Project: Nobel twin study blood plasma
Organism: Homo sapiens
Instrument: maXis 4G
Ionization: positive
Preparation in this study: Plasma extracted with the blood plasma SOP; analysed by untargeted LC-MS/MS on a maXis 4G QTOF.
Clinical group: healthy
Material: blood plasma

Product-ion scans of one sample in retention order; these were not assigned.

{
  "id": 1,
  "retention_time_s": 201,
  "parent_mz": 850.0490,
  "peakList": [[139.0090,11],[189.0852,10],[239.0991,13],[445.2518,10],[513.0585,10],[522.8576,10],[675.9812,11],[764.5545,11],[808.0018,100],[809.0089,16]]
}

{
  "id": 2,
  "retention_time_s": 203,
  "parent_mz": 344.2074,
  "peakList": [[119.0503,21],[123.1183,41],[143.0970,38],[175.9959,19],[239.1257,37],[246.1447,19],[261.8333,40],[285.1340,29],[312.7127,18],[344.2101,100]]
}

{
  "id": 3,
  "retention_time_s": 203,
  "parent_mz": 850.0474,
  "peakList": [[173.0913,10],[468.5372,9],[501.1355,9],[511.0695,13],[725.3959,15],[744.8344,10],[807.7460,10],[807.9952,100],[809.0049,24],[850.0523,44]]
}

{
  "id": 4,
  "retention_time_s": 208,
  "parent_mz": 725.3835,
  "peakList": [[159.0905,19],[185.0950,10],[256.1454,11],[299.1631,19],[319.1746,11],[418.4582,11],[480.7538,11],[524.2767,11],[594.2802,17],[725.3802,100]]
}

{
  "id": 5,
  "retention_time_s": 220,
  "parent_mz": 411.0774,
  "peakList": [[202.0401,22],[223.0620,26],[230.0371,15],[255.0888,20],[256.0994,13],[258.0294,16],[290.0564,55],[291.0655,13],[322.0255,29],[411.0809,100]]
}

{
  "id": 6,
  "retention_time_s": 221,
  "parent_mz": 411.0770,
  "peakList": [[232.0335,26],[255.0885,42],[258.0069,25],[258.0279,42],[266.0966,25],[290.0596,100],[291.0585,30],[293.0628,27],[299.1343,55],[322.0325,26]]
}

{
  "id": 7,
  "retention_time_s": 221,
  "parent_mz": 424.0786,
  "peakList": [[132.1005,14],[266.0406,8],[274.0255,8],[302.0232,100],[303.0265,14],[304.0225,40],[305.0257,10],[348.0866,8],[378.0424,11],[424.0798,85]]
}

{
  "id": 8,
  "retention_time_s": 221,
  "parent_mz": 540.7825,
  "peakList": [[240.9648,19],[263.1251,22],[266.0903,19],[269.9952,20],[297.1257,24],[299.1555,100],[375.1750,27],[472.9133,21],[480.4898,27],[507.5020,19]]
}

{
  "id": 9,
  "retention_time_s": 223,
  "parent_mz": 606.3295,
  "peakList": [[126.1270,100],[159.0879,11],[329.1612,40],[330.1673,11],[387.1982,13],[391.1371,11],[427.1887,15],[603.2151,38],[604.2183,20],[606.3345,17]]
}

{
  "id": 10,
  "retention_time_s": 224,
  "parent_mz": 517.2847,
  "peakList": [[241.1169,10],[297.1434,3],[299.1579,100],[300.1624,15],[301.1623,3]]
}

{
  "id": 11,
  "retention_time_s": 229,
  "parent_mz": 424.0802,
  "peakList": [[126.1273,47],[149.1345,20],[195.1403,19],[256.0161,18],[266.0430,13],[267.0477,16],[291.0854,13],[302.0201,100],[304.0182,36],[424.0825,70]]
}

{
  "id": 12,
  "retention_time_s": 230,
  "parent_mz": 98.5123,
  "peakList": [[82.9977,26],[87.0032,100],[90.9477,15],[94.0278,13],[94.9864,18],[96.0099,68]]
}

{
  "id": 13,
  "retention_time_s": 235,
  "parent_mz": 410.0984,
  "peakList": [[112.1125,100],[230.0365,37],[258.0301,94],[286.0280,94],[288.0230,40],[302.0227,50],[304.0339,41],[306.0375,26],[363.1721,24],[408.0853,85]]
}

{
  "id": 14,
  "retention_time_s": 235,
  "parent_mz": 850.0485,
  "peakList": [[233.0818,9],[299.1066,7],[426.0837,7],[453.2006,7],[608.5176,7],[746.0396,8],[808.0047,100],[808.9750,11],[809.0245,10],[850.0380,24]]
}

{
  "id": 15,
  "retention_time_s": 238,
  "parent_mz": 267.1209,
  "peakList": [[80.9486,8],[119.0877,9],[123.1184,11],[131.0839,10],[149.0934,18],[185.0734,10],[191.1052,8],[207.0484,10],[255.0541,15],[267.1215,100]]
}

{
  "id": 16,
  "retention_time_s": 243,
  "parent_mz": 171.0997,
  "peakList": [[81.0710,13],[84.9508,12],[113.0126,18],[124.1143,16],[128.9910,42],[152.1091,15],[153.0919,30],[156.0676,18],[166.0088,13],[171.1023,100]]
}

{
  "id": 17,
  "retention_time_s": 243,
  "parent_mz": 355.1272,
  "peakList": [[94.0726,23],[125.0931,26],[185.0995,23],[216.1002,24],[229.0749,24],[279.1121,27],[323.0999,100],[324.1003,30],[336.0901,27],[353.2016,52]]
}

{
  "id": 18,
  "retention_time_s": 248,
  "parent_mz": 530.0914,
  "peakList": [[110.0716,9],[115.0327,100],[141.0122,23],[303.1438,7],[316.1210,8],[339.1581,7],[368.0406,17],[489.0144,6],[510.1977,7],[530.0873,39]]
}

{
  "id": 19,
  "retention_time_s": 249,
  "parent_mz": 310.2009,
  "peakList": [[85.0291,60],[121.0589,17],[167.0963,22],[167.1099,23],[202.0800,17],[207.0453,18],[249.1094,28],[266.1479,18],[267.0552,17],[310.1984,100]]
}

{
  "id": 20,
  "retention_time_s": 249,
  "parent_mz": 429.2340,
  "peakList": [[123.0440,21],[233.1887,16],[250.1532,18],[255.1522,27],[299.1375,100],[300.1352,16],[322.1786,18],[356.2429,17],[373.0421,19],[429.2371,31]]
}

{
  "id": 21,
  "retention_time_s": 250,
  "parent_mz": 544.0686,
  "peakList": [[115.0317,100],[117.0271,21],[141.0124,39],[182.0265,14],[215.1178,13],[267.1205,17],[301.0787,15],[336.0964,13],[507.4888,31],[544.0660,52]]
}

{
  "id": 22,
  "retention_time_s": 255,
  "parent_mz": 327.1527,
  "peakList": [[102.0923,12],[104.1083,10],[162.0533,11],[190.1318,14],[219.0528,10],[265.0038,13],[266.0941,12],[277.0943,10],[277.1476,10],[327.1516,100]]
}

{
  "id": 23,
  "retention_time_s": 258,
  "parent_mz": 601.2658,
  "peakList": [[204.0851,40],[224.1032,24],[241.0935,20],[255.1144,67],[269.0768,20],[301.1237,64],[301.1577,100],[302.1247,26],[478.1247,20],[601.2710,86]]
}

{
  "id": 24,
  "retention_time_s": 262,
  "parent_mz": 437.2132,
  "peakList": [[97.1018,9],[104.0718,14],[115.1102,9],[158.1189,35],[176.1279,100],[177.1264,10],[200.1684,57],[201.1695,9],[261.1786,35],[303.1913,13]]
}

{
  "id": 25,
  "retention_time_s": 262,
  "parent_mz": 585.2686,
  "peakList": [[209.0888,14],[211.0887,19],[285.1281,13],[299.1383,14],[311.2017,14],[393.9829,13],[411.9300,13],[560.6035,14],[583.2711,26],[585.2772,100]]
}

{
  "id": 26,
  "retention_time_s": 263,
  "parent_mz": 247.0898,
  "peakList": [[97.1035,12],[133.0997,16],[140.0247,21],[163.1139,14],[179.0676,14],[186.0340,14],[198.0228,17],[211.0365,16],[224.0483,15],[247.0886,100]]
}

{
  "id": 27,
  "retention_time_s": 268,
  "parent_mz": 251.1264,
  "peakList": [[92.0654,11],[135.1109,10],[151.9799,9],[153.0902,9],[158.0501,9],[193.1252,9],[221.1000,10],[223.9832,13],[235.0683,13],[251.1259,100]]
}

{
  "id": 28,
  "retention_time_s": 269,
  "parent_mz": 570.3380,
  "peakList": [[104.1078,19],[184.0731,65],[185.0750,13],[226.1041,17],[230.0420,14],[273.1972,13],[291.0910,14],[410.8828,14],[500.2295,18],[570.3446,100]]
}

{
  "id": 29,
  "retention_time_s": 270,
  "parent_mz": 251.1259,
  "peakList": [[81.0628,8],[85.0284,6],[98.9762,5],[137.0943,7],[147.1196,4],[168.8713,4],[224.9786,5],[227.0581,6],[233.1269,5],[251.1268,100]]
}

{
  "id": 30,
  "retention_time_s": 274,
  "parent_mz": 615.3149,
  "peakList": [[165.9396,33],[184.0727,31],[269.9390,25],[313.1531,25],[365.1471,79],[492.2482,38],[580.3022,35],[583.2365,29],[613.2986,90],[615.3157,100]]
}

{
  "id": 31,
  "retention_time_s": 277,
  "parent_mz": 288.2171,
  "peakList": [[84.0863,18],[85.0283,100],[95.0868,23],[113.0630,17],[116.0722,56],[172.1171,31],[202.1062,27],[229.1410,19],[239.1126,19],[288.2191,98]]
}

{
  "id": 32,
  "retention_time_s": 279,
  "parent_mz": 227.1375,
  "peakList": [[84.9598,19],[97.0278,16],[118.9421,9],[136.0854,8],[157.0602,100],[158.0593,18],[166.0638,8],[168.0362,10],[193.0994,8],[205.0924,9]]
}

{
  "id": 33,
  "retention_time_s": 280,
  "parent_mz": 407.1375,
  "peakList": [[230.0377,20],[258.0291,24],[286.0270,100],[287.0292,14],[288.0210,41],[289.0252,13],[318.0553,19],[320.0349,11],[346.0894,18],[407.1346,79]]
}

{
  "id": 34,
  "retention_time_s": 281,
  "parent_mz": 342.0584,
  "peakList": [[118.0637,7],[153.0017,20],[168.9960,20],[182.0272,100],[265.0103,25],[283.0211,26],[311.0157,76],[312.0185,15],[324.0443,11],[342.0564,28]]
}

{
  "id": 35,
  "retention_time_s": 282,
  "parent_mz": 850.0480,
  "peakList": [[202.0806,9],[299.9246,8],[328.9754,11],[561.2844,8],[598.9927,7],[675.9753,8],[805.4068,8],[808.0048,100],[809.0013,30],[850.0522,8]]
}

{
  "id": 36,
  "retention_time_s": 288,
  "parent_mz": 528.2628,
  "peakList": [[76.0369,6],[162.1118,11],[197.0800,100],[237.1148,6],[241.1968,7],[301.2171,5],[309.2584,9],[335.1846,16],[512.2885,5],[528.2617,22]]
}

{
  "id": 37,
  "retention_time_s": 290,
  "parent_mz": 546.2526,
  "peakList": [[169.1227,4],[182.0579,6],[197.0817,100],[198.0852,10],[199.0863,4],[237.1140,6],[335.1902,14],[336.1877,5],[375.1781,19],[414.3010,4]]
}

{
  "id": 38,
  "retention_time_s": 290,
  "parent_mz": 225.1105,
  "peakList": [[84.9611,9],[114.9690,12],[140.9702,15],[147.0837,11],[149.0909,12],[167.0329,11],[179.1150,9],[189.0909,10],[203.0305,12],[225.1127,100]]
}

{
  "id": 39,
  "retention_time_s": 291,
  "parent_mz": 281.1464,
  "peakList": [[98.9819,4],[133.0607,12],[177.1139,4],[182.9397,4],[207.1006,11],[219.1000,5],[221.1138,5],[231.1052,4],[243.0614,4],[281.1486,100]]
}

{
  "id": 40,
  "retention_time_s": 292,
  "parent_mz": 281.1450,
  "peakList": [[91.0552,5],[133.0653,5],[143.0888,4],[151.0773,5],[179.0679,8],[193.0495,5],[207.1036,11],[220.1352,9],[249.1208,5],[281.1439,100]]
}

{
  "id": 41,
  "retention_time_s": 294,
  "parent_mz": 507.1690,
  "peakList": [[133.0634,73],[151.0753,15],[207.0343,42],[225.0458,59],[243.0565,45],[281.1443,17],[373.0747,34],[375.1103,100],[376.1180,30],[505.2304,16]]
}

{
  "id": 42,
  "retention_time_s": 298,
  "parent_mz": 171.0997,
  "peakList": [[84.9595,16],[111.0793,8],[128.0605,9],[130.1258,9],[139.0783,9],[147.0322,8],[150.9735,10],[152.1094,9],[157.0684,10],[171.1013,100]]
}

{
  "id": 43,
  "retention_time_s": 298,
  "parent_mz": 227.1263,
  "peakList": [[84.9606,11],[85.0279,8],[111.1150,8],[130.8251,8],[178.0226,9],[188.1214,9],[192.0928,9],[209.1034,13],[209.1606,12],[227.1257,100]]
}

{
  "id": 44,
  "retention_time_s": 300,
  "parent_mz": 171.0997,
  "peakList": [[99.0025,8],[100.9938,8],[111.0783,10],[118.0135,8],[119.0168,8],[128.9864,9],[146.9995,7],[147.9438,7],[157.0731,7],[171.0986,100]]
}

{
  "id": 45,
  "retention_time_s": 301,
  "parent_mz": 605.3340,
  "peakList": [[180.1004,92],[181.1039,12],[283.1426,13],[297.1500,13],[301.1524,34],[302.1474,10],[303.1721,70],[357.1804,100],[358.1852,56],[605.3276,85]]
}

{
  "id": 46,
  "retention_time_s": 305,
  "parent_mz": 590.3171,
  "peakList": [[248.2382,14],[261.2184,13],[266.2466,29],[278.2487,100],[279.2523,16],[366.2680,16],[378.2624,16],[396.2732,29],[572.2977,51],[573.3077,20]]
}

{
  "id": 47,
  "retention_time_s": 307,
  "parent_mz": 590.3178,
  "peakList": [[184.0724,90],[196.9424,24],[248.2377,24],[266.2535,45],[278.2459,100],[297.1498,25],[343.1733,38],[413.2511,23],[572.3038,69],[573.3138,32]]
}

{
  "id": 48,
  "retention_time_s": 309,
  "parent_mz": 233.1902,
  "peakList": [[83.0843,10],[133.1007,9],[173.0119,9],[194.9966,9],[197.1590,19],[201.1287,10],[217.0230,10],[217.1598,13],[226.2615,13],[233.1881,100]]
}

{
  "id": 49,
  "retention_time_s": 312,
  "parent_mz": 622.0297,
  "peakList": [[287.9462,3],[309.2594,13],[331.9523,3],[337.2529,5],[355.2617,9],[448.3072,47],[449.3088,9],[540.0034,7],[558.0223,5],[622.0291,100]]
}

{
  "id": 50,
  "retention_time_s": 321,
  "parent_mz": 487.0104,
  "peakList": [[142.0672,41],[160.0414,29],[177.9728,45],[186.0583,31],[195.9849,100],[264.9906,84],[309.2014,31],[325.9619,31],[399.9713,28],[487.0101,96]]
}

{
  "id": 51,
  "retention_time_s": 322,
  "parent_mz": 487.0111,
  "peakList": [[177.9744,29],[195.9832,25],[197.9855,10],[264.9915,24],[266.9875,10],[296.9943,11],[373.9456,10],[399.9794,11],[485.2290,20],[487.0120,100]]
}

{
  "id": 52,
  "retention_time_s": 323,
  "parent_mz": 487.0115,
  "peakList": [[142.0695,11],[177.9736,17],[179.9709,11],[186.0601,12],[195.9833,42],[264.9880,65],[266.9895,41],[296.9953,12],[373.9373,12],[487.0140,100]]
}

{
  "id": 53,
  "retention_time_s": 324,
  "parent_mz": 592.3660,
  "peakList": [[129.1041,36],[184.0719,100],[299.1509,28],[381.3152,28],[418.3186,30],[464.2375,46],[466.2307,35],[589.3007,29],[590.3243,29],[592.3727,91]]
}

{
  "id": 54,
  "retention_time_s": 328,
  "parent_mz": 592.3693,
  "peakList": [[85.0293,9],[141.0180,4],[217.0321,5],[339.2585,6],[414.2925,3],[415.3011,3],[416.3380,47],[417.3419,9],[557.2578,3],[592.3725,100]]
}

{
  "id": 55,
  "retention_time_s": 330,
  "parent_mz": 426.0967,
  "peakList": [[160.0435,57],[161.0486,9],[186.0590,12],[190.0331,15],[207.0600,11],[223.1450,8],[251.1293,10],[307.0734,8],[408.1005,8],[426.0998,100]]
}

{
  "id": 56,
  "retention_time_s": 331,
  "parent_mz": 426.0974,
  "peakList": [[129.0496,14],[139.0372,13],[160.0459,53],[197.0797,16],[202.1104,15],[209.1231,36],[251.1288,45],[373.2726,19],[412.2879,22],[426.1019,100]]
}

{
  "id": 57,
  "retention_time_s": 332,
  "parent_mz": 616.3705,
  "peakList": [[141.0157,12],[212.9140,15],[245.9371,12],[267.9422,12],[440.3357,43],[441.3457,13],[475.9855,12],[477.9773,11],[540.0026,24],[616.3677,100]]
}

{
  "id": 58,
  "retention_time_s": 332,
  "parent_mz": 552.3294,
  "peakList": [[104.1072,31],[125.0006,13],[184.0730,100],[214.8917,6],[270.1898,6],[416.1717,6],[454.2964,7],[534.3310,10],[535.3169,10],[552.3337,69]]
}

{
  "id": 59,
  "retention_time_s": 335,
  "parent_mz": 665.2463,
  "peakList": [[129.1003,34],[187.0869,35],[315.0922,42],[315.1363,77],[333.1089,70],[443.1445,43],[528.1960,38],[529.2092,100],[530.2090,35],[632.2411,49]]
}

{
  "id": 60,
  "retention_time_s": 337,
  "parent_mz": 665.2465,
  "peakList": [[188.0709,32],[315.1341,41],[316.1380,19],[333.1100,32],[452.2459,25],[470.2555,28],[488.2701,100],[489.2748,28],[506.2782,72],[529.2070,24]]
}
